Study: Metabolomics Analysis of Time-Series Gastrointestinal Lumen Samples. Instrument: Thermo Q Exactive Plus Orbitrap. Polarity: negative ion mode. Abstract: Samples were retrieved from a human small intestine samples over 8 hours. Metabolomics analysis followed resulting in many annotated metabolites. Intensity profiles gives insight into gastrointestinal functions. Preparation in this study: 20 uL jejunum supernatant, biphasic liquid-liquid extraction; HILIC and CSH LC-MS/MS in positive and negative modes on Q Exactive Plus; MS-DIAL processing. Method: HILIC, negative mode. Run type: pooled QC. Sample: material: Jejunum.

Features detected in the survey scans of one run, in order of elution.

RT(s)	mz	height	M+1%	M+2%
530	343.1233	2.8e5	14	-
530	132.8662	2.4e5	-	-
530	172.0212	2.2e5	4	-
530	175.0401	2.1e5	-	-
530	131.0446	1.5e5	-	-
530	290.1348	4.4e5	11	-
530	331.1612	3.6e5	14	-
530	267.1453	1.9e5	13	-
530	380.0845	9.4e4	-	-
531	112.9840	4.6e5	-	-
531	404.1032	3.0e5	13	-
531	101.0228	2.1e5	-	-
531	387.1872	1.4e5	17	-
531	113.0340	3.0e5	5	-
531	476.1799	2.7e5	17	-
531	388.1166	1.9e5	17	-
531	455.1004	1.9e5	15	-
531	199.0323	1.8e5	-	-
531	342.1110	1.5e5	17	-
531	460.2035	1.2e5	30	-
531	221.0654	1.1e5	-	-
531	285.0806	9.1e4	-	-
532	132.0480	1.3e5	-	-
532	271.9733	1.1e5	-	-
532	134.0634	7.0e5	5	-
532	337.0766	5.9e5	13	4
532	112.9840	3.7e5	-	-
532	273.1196	1.5e5	-	-
532	114.0180	1.4e5	-	-
532	130.0462	1.3e5	-	-
532	492.2285	1.0e5	23	-
533	105.0732	5.2e5	6	-
533	128.0336	3.8e5	-	-
533	288.1191	2.7e5	14	-
533	258.1813	1.5e5	-	-
533	303.0990	9.6e4	-	-
533	148.0568	6.7e5	-	-
533	107.0858	3.6e5	-	-
533	196.9747	1.8e5	-	-
533	490.1748	1.3e5	-	-
533	173.0076	9.1e4	-	-
533	102.0546	5.5e5	-	-
533	131.0524	5.4e5	7	-
533	133.0651	2.4e5	-	-
533	558.2136	2.2e5	30	-
533	132.0588	1.6e5	-	-
533	111.0071	1.4e5	-	-
533	513.1612	1.1e5	26	-
533	292.0043	1.0e5	-	-
534	147.0477	6.5e5	15	19
534	318.0986	4.2e5	12	-
534	130.0463	3.5e5	7	-
534	321.1174	2.5e5	23	-
534	323.1301	2.3e5	14	-
534	320.1113	2.2e5	-	-
534	289.9917	2.0e5	7	-
534	102.0544	6.6e5	-	-
534	503.1583	1.1e5	-	-
535	315.0800	1.9e5	-	-
535	500.1394	9.7e4	-	-
535	286.9729	1.9e5	-	-
535	421.0641	1.4e5	-	-
535	340.0804	1.1e5	-	-
535	559.1973	1.7e5	26	-
535	390.8690	1.2e5	-	-
535	374.1554	1.2e5	-	-
535	199.0710	1.1e5	-	-
536	332.1452	1.9e5	17	-
536	547.2354	2.6e5	23	-
536	561.2135	2.0e5	24	-
536	176.0550	1.2e5	-	-
537	147.0283	4.4e5	-	-
537	227.1138	2.6e5	11	-
537	128.0337	2.3e5	-	-
537	199.0323	9.7e4	-	-
537	269.9940	9.3e4	-	-
537	174.0869	4.3e5	8	-
537	131.0810	2.5e5	-	-
537	116.9269	2.3e5	-	-
537	101.0228	2.1e5	-	-
537	267.1454	2.0e5	13	-
537	355.1346	1.5e5	-	-
537	61.9868	1.3e5	-	-
537	243.0589	1.0e5	-	-
538	112.9840	5.6e5	-	-
538	553.2248	5.6e5	27	6
538	105.0177	1.9e5	-	-
538	517.1871	4.0e5	22	-
538	290.1347	1.2e5	-	-
539	516.2030	1.7e5	22	-
539	71.0122	1.4e5	-	-
539	97.0277	1.4e5	-	-
539	73.0278	2.5e5	-	-
539	83.0121	1.2e5	-	-
540	202.0819	5.1e5	10	-
540	544.1980	5.0e5	19	8
540	343.1233	3.0e5	12	-
540	274.1036	2.4e5	-	-
540	559.1976	1.3e5	22	-
540	133.0126	1.0e5	-	-
